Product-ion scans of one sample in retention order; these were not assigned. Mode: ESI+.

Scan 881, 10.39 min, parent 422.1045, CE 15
strong (>30%): 422.1038
medium (5-30%): 110.0695 116.0179 243.1884 248.8970 294.2109
weak (<5%): 105.0707 123.0832 130.0511 231.9842 268.0637 288.0457 381.2437 403.9727

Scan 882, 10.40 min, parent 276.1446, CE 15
strong (>30%): 201.0460
medium (5-30%): 109.0763 110.0578 122.0723 123.0765 139.0523 141.0499 144.1042 171.0371 173.0524 183.0383 202.0484 217.1109 276.1425

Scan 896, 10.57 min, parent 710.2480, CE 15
strong (>30%): 710.2492
medium (5-30%): 596.2061 621.2326 621.2473 693.2217 694.2247
weak (<5%): 509.1713 550.2081 550.2920 596.1939 597.2039 622.2402 692.2311 695.2190

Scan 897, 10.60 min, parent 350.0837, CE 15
strong (>30%): 136.0615 137.0654
medium (5-30%): 123.0767 137.0574 144.1134 342.3626
weak (<5%): 175.1197 184.0755 190.0587 267.1292 290.0801 315.0093 324.2072 332.1928

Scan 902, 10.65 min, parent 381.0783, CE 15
strong (>30%): 136.0602 136.0656 140.0407 148.0638 222.9904 243.1135 252.0686 253.1624 301.0812 324.7256 349.6548 375.6634 377.8281 381.0773

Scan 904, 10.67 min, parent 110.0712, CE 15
strong (>30%): 110.0745

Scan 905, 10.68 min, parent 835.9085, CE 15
strong (>30%): 835.9038
medium (5-30%): 110.0682 207.0320 267.9984 281.0489 345.1692 345.1812 355.0710 356.0693 357.0745 710.8903 714.8578 776.3712 776.8854

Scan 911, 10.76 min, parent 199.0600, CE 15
strong (>30%): 112.0385 156.0674
medium (5-30%): 102.0316 107.0601 115.0559 124.1174 146.9681 154.0284 156.0272 184.0897

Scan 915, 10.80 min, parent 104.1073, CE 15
strong (>30%): 104.1081

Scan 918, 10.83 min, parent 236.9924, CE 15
strong (>30%): 124.9996
medium (5-30%): 125.0042 138.0526 139.0854 151.0145 163.0103 166.0622 167.0984 177.0722 178.0996 181.0253 193.1118 195.0937 221.1984

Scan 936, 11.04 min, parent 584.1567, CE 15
strong (>30%): 103.0551 129.1044 200.0545 231.0412 239.1192 239.1450 256.0890 343.1723 359.1441 370.0493 393.1575 525.2490 567.2561 579.2738

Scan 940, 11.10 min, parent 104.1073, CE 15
strong (>30%): 104.1092 104.3548

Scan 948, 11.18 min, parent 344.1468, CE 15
strong (>30%): 136.0622
medium (5-30%): 119.0353

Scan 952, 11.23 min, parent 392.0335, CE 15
strong (>30%): 124.9378 290.0857 374.0225 392.0329
medium (5-30%): 142.9484 180.0251 256.9804 272.0759 375.0257
weak (<5%): 238.9675 291.0898

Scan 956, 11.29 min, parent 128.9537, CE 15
strong (>30%): 102.8531 109.8917 111.9776 119.9186 123.1659 128.9520
medium (5-30%): 100.1275 106.9780

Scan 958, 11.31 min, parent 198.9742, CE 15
strong (>30%): 110.0774 136.0726 144.0552 170.0957 185.1179 198.9704

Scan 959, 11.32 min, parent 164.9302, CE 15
strong (>30%): 124.1189 164.9284

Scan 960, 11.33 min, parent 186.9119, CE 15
strong (>30%): 158.4458 186.9153

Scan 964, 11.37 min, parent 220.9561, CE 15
strong (>30%): 107.9666 134.0725 151.0849 164.9258 165.0679 171.8052 174.9532 189.0163 212.1885

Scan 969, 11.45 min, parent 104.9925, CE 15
strong (>30%): 101.7044

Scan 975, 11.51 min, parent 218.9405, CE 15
strong (>30%): 100.1161 124.9373
medium (5-30%): 100.1121 102.0886 116.9905 133.0834 147.0884 165.1014 177.1138 178.1051 189.0883 192.1183 201.0706 208.1953

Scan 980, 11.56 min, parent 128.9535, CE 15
strong (>30%): 103.8502 104.9405 104.9459 115.8531 119.9164 122.1220
medium (5-30%): 102.9685 108.0647 112.1179 122.9560

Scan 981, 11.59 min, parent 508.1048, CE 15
strong (>30%): 136.0621
medium (5-30%): 119.0357 137.0663 186.9100 200.9327 216.9877 250.0955 293.0982 315.0792 348.0686 437.1493 459.1349
weak (<5%): 285.0694 305.0850

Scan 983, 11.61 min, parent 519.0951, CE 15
strong (>30%): 202.9918 436.9804
medium (5-30%): 136.0623 164.9296 186.9134 203.9928 437.9855
weak (<5%): 128.9536 181.0092 278.9616 315.0822 417.0278 459.1370

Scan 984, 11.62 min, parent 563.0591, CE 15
strong (>30%): 142.9477 181.0097 393.0167 519.2178 541.2351 541.7277
medium (5-30%): 250.0921 362.1411 385.0540 414.9966 437.1460 520.2338 541.2454 541.7393

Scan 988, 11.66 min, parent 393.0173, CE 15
strong (>30%): 142.9485 181.0100 256.9801
medium (5-30%): 124.9374 159.0283 238.9686 393.0172
weak (<5%): 182.0121 291.0682

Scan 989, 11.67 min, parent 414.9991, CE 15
strong (>30%): 164.9300 181.0094 313.0517
medium (5-30%): 128.9546 142.9467 182.0126 202.9935 415.0000
weak (<5%): 278.9583 314.0534

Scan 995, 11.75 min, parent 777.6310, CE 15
strong (>30%): 136.0609 718.8896 758.3401 777.6237
medium (5-30%): 110.0708 288.8620 428.0384 622.3276 658.2134 718.3882 721.1251 731.9034 739.6744 774.3619

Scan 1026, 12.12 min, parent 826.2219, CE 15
strong (>30%): 259.1113 437.1475 503.1612 535.1266 772.1847
medium (5-30%): 130.0502 136.0601 238.0709 243.0472 357.0877 504.1629 504.1783 536.1346 808.2243

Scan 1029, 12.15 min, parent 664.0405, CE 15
strong (>30%): 314.9638 450.0172
medium (5-30%): 136.0620 198.9770 200.9321 266.9428 296.9526 312.0478 315.9666 330.0602 334.0309 352.0411 437.1529 451.0183

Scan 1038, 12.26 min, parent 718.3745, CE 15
strong (>30%): 126.0218 140.0796 180.0873 181.0968 296.0358 450.7527 481.7317 508.0020 646.2929 660.8372 691.0592 696.9528 710.8913 715.5244

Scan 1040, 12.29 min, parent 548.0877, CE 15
strong (>30%): 136.0620
medium (5-30%): 137.0639 200.9326 293.0983 296.9531 312.0489 314.9629 315.0805 330.0585 334.0306 432.0061 437.1503 459.1330 486.1053

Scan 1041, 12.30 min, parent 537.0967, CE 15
strong (>30%): 136.0621
medium (5-30%): 137.0647 177.0331 261.1260 293.0981 428.0353 437.1514 508.0010
weak (<5%): 119.0352 130.0500 131.0457 142.0865 231.0438 410.0250

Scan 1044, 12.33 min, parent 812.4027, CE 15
strong (>30%): 812.3993
medium (5-30%): 101.0711 110.0711 120.0800 129.1027 157.0981 302.8829 398.9062 551.9599 551.9721 552.9680 763.9565 778.3826 791.7845

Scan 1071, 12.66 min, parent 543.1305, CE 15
strong (>30%): 543.1299

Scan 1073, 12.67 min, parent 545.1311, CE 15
strong (>30%): 545.1298
weak (<5%): 106.9430 110.0704 120.9690 129.1016 185.0359 194.0833 308.2633 417.2440 437.1475 509.0687 509.2396 527.0767 531.1706

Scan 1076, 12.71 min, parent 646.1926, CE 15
strong (>30%): 142.0263
medium (5-30%): 527.1564
weak (<5%): 136.0628 143.0292 528.1533

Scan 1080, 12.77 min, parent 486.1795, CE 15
strong (>30%): 115.0382 130.0487 131.0463 144.0663 145.0610 162.0767 177.0311 179.0275 184.0722 233.0374 235.0183 306.1140 342.6750 394.4421

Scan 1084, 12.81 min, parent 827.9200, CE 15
strong (>30%): 110.0703 120.0817 129.0990 129.1035 169.0963 523.9492 667.7029 811.9022 817.0771 821.2237 823.1573 824.2210 824.9173
medium (5-30%): 767.3431

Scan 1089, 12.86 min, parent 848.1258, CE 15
strong (>30%): 110.0724 120.0799 120.0831 129.1020 209.0993 226.1176 704.1117 803.7075 826.4193 828.7845 831.6731 838.4299 841.6921 844.1562

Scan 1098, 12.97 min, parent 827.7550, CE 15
strong (>30%): 115.0855 120.0816 136.0751 159.0916 226.1183 660.2151 733.3923 782.3912 795.2375 800.6644 807.1556 811.0970 820.9339 824.7671

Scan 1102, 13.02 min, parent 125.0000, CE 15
strong (>30%): 124.9972 125.0019

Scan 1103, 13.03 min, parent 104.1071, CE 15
strong (>30%): 104.1047

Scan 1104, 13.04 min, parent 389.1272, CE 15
strong (>30%): 104.1077 146.9826 206.0551
medium (5-30%): 128.0709 130.0842 130.0886 152.0515 180.1041 184.0748 207.0608 225.1227 225.1286
weak (<5%): 147.1150 210.1137

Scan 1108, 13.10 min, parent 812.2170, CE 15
strong (>30%): 110.0706 120.0822 129.1015 130.0656 206.0570 226.1193 240.1336 241.0818 668.1769 676.5002 708.6533 769.4448 805.8390 806.4753

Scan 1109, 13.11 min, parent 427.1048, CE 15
strong (>30%): 136.0618 244.0399
medium (5-30%): 119.0340 140.9393 158.9519 166.9563 184.9688 350.0202
weak (<5%): 137.0668 184.9629 220.9032 237.1000 290.9463 368.0295

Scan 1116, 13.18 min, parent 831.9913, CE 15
strong (>30%): 281.0511 355.0687
medium (5-30%): 136.0766 207.0313 221.0847 266.9953 267.0027 341.0174 342.0197 356.0688 357.0664 404.9966 776.3648 807.1707

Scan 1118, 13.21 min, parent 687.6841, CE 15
strong (>30%): 125.8898 129.0990 129.1030 131.8835 143.9902 155.0829 184.0744 218.2633 287.2043 295.0913 350.3966 605.1189 628.0301 687.6799

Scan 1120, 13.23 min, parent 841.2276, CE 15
strong (>30%): 115.0866 136.0739 155.0840 716.0615 726.3413 738.7009 750.0529 780.4639 780.7042 786.4092 804.4136 809.9053 822.3768 831.5967

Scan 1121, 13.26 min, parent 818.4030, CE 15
strong (>30%): 110.0696 209.0891 227.1004 592.6073 682.6841 777.7166 778.0397 778.3720 781.3853 788.4140 794.3751 804.7965 811.8447 818.4067

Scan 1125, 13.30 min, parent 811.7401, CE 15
strong (>30%): 811.7429
medium (5-30%): 101.0713 110.0717 120.0801 129.1013 155.0820 332.1431 691.9926 758.5726 759.6227 767.4941 786.4619 805.9702 809.2748

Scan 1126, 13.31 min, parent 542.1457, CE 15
strong (>30%): 542.1473
medium (5-30%): 321.0518 321.0598 422.1059 426.1713
weak (<5%): 110.0753 129.1032 136.0636 242.1134 296.2660 423.0984 423.1058 438.2062 528.2434

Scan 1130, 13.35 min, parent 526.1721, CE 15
strong (>30%): 305.0841 526.1718
medium (5-30%): 143.0322 306.0869 406.1297
weak (<5%): 467.1341

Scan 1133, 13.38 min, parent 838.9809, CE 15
strong (>30%): 110.0708 129.1004 136.0777 159.0937 199.1083 751.3595 770.7003 780.3817 798.4029 799.5807 822.3832 824.6185 830.5167 836.8530

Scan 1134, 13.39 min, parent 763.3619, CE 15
strong (>30%): 102.0565 110.0728 129.1025 143.1185 690.5543 754.7575 763.3702
medium (5-30%): 426.2324 635.7274 735.9314 739.0606 750.6177 752.0485 758.3756

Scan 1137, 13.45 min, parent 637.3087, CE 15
strong (>30%): 129.1018 226.1181 637.3099
medium (5-30%): 141.1028 185.0922 209.0883 209.0944 213.0874 240.1348 244.1323 497.7786 624.3293 631.3016 631.6362

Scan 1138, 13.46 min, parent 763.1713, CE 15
strong (>30%): 110.0702 120.0804 129.1030 130.0492 136.0757 171.0735 227.0643 283.0527 316.1115 734.7034 736.3748 759.3519 760.2343 763.1735

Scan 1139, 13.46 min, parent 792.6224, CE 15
strong (>30%): 110.0713 120.0800 129.1019 129.1056 169.1330 225.0905 628.8353 694.7433 757.8485 776.3958 786.7285 789.3851 790.2634 790.3875

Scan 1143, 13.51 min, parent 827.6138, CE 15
strong (>30%): 110.0725 129.1021 130.0499 136.0604 700.3655 734.4826 765.5347 778.1758 779.7381 810.4151 812.4236 814.6396 818.5679 820.4165

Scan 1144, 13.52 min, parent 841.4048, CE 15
strong (>30%): 110.0715 129.1028 136.0615 169.1317 235.1205 655.8708 681.0942 805.1458 818.0714 825.0436 832.6611 832.9542 837.6752 841.4165

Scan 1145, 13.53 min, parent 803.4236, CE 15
strong (>30%): 110.0726 129.1019 130.0483 136.0607 136.0744 237.1305 644.7201 700.6581 758.3915 759.3787 778.4095 781.2905 784.6217 798.8929

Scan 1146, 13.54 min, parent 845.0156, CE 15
strong (>30%): 110.0719 129.1030 780.2744 813.6660 827.7487 832.1860 837.9078
medium (5-30%): 120.0828 199.1074 695.8244 808.2211 812.3744 834.4244 841.8773

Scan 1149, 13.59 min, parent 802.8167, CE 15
strong (>30%): 110.0715 129.1024 683.8459 719.6044 754.1192 763.0148 791.2897 792.3524
medium (5-30%): 136.0749 197.1273 209.0942 238.1226 704.0767 799.8862

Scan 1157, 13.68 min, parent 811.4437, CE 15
strong (>30%): 110.0717 120.0822 129.0660 129.1034 231.1228 654.3198 690.3330 785.2158 789.7772 790.6805 792.1025 798.4149 799.2941 799.9330

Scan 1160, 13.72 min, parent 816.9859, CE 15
strong (>30%): 110.0707 129.1018 136.0619 525.8350 762.8997 801.3176 814.7116
medium (5-30%): 130.0489 147.0776 235.1223 428.0335 791.3326 795.3550 813.8945

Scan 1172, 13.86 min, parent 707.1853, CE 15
strong (>30%): 707.1843
weak (<5%): 110.0710 126.0537 129.1022 182.7978 287.6900 647.1537 676.3424 705.1683 705.1906

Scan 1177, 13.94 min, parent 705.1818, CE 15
strong (>30%): 705.1822

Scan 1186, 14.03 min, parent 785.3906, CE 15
strong (>30%): 110.0713 129.1040 743.3179 760.6378 762.6270
medium (5-30%): 169.1364 250.1097 308.1591 679.3299 713.8412 715.6730 756.7551 771.8030 776.7891

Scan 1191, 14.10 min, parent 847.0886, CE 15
strong (>30%): 110.0722 129.1028 130.0493 783.1011 783.6167 786.6038 788.2254 789.6063 801.1014 814.8116 834.8893 841.4346 842.7363 843.8513

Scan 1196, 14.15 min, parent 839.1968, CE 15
strong (>30%): 110.0692 110.0729 129.1024 130.0510 169.1356 779.3678 810.3199 827.7136 828.1951 830.8693 832.3922 833.1625 834.2637 837.0521

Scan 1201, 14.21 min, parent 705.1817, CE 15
strong (>30%): 705.1826
weak (<5%): 645.1674

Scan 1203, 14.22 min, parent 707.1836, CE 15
strong (>30%): 707.1842
weak (<5%): 110.0701 129.1044 130.0493 168.0648 305.1395 358.1656 406.9395 570.2096 626.2410 682.5083 685.1595 690.0037 691.3665

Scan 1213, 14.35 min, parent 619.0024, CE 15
strong (>30%): 102.0556 129.1034 619.0067
medium (5-30%): 101.9533 104.9550 111.9823 112.9283 138.0523 199.2030 210.1445 220.1954 232.8951 538.6505 581.3210

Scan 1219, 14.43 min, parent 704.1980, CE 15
strong (>30%): 704.1993
medium (5-30%): 483.1049 483.1177 484.1141 485.1102 584.1570
weak (<5%): 108.9480 129.1546 193.9381 194.1549 262.1143 437.7518 505.0594 546.8939

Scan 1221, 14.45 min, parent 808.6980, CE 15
strong (>30%): 110.0722 129.1030 361.0927 710.3754 753.9886 765.3410 772.0751 785.3817 797.4705 799.0229 800.3622 801.5483 804.0111 805.4736

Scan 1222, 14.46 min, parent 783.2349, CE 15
strong (>30%): 110.0731 120.0815 129.1024 130.0497 136.0783 421.0531 684.7030 713.0961 714.6879 733.3822 738.2162 754.7064 764.9383 767.4093

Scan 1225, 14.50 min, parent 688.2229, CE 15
strong (>30%): 467.1353 688.2245
medium (5-30%): 305.0844 347.0947 468.1374 568.1799
weak (<5%): 407.1126 469.1385

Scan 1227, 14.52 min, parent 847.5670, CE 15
strong (>30%): 110.0703 120.0816 136.0758 138.0553 170.8000 740.1515 795.8043 811.4116 816.5401 828.6696 830.4860 831.4969 835.3685 837.8510

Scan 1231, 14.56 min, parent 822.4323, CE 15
strong (>30%): 110.0713 120.0804 129.1017 136.0770 140.0646 618.3216 718.0463 734.0506 738.5809 768.9120 768.9525 771.5507 818.5026 820.1699

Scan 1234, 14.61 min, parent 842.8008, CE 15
strong (>30%): 129.1037 136.0752 650.3405 688.3116 689.5214 706.0532 731.2694 737.3829 772.4104 784.5781 818.2624 823.2866 832.9280 841.1700

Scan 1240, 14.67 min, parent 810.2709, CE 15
strong (>30%): 110.0703 120.0812 129.1019 708.8516 718.2318 728.6660 735.1179 740.2287 765.2469 777.5354 797.6700 800.4360 803.0458 803.9078

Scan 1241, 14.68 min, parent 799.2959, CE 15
strong (>30%): 110.0717 120.0790 129.1039 136.0756 141.1019 472.0352 636.0174 682.2188 737.3073 777.7461 782.1252 785.3803 786.8331 791.5110

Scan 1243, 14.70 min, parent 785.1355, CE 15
strong (>30%): 101.0618 107.1088 120.0803 128.1567 136.0772 146.8940 196.1183 250.9106 387.1867 649.0266 735.1385 738.0744 769.5789 776.4393

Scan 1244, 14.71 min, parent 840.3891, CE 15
strong (>30%): 110.0716 120.0800 129.1028 136.0743 795.7755 798.9312 806.9905 823.4218 828.1978 832.8826 835.9217 837.8280 837.9404 838.2309

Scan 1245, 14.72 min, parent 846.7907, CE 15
strong (>30%): 110.0714 120.0811 129.1030 136.0770 702.8536 715.4421 781.3247 791.2285 803.8763 805.2173 820.2606 832.9028 836.5018 843.2522

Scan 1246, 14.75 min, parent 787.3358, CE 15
strong (>30%): 110.0713 129.1019 136.0750 169.0594 184.0727 696.9790 741.7636 741.7993 757.5485 761.1447 761.6690 768.2335 780.0419 784.1331

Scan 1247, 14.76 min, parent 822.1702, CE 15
strong (>30%): 110.0722 120.0815 735.2695 754.6602 771.6086 780.2416 784.4055 791.7490 792.4323 803.5897 804.6778 805.8580 813.8353 820.0235

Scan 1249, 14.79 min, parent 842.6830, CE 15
strong (>30%): 110.0717 120.0815 129.1018 136.0764 168.9998 696.8821 699.6561 769.2342 769.8594 798.8364 814.2205 826.7889 832.3859 834.1998

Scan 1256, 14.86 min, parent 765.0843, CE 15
strong (>30%): 110.0706 129.1013 765.0737 765.0927
medium (5-30%): 136.0784 226.1163 588.3392 678.6890 709.9459 719.2539 737.8892 753.3492 757.0485 761.9233

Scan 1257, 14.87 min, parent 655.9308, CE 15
strong (>30%): 121.0303 129.1029 157.1096 166.9742 225.1699 393.2329 401.6855 605.6707 612.3782 625.0159 639.3855 639.7836 641.8251 651.3119

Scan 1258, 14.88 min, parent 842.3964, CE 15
strong (>30%): 110.0712 120.0797 126.0565 129.1016 559.2591 788.8275 807.2414 809.5443 810.4343 826.1532 836.1947 836.4366 837.2858 837.7781

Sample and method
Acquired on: Waters SYNAPT G2-S
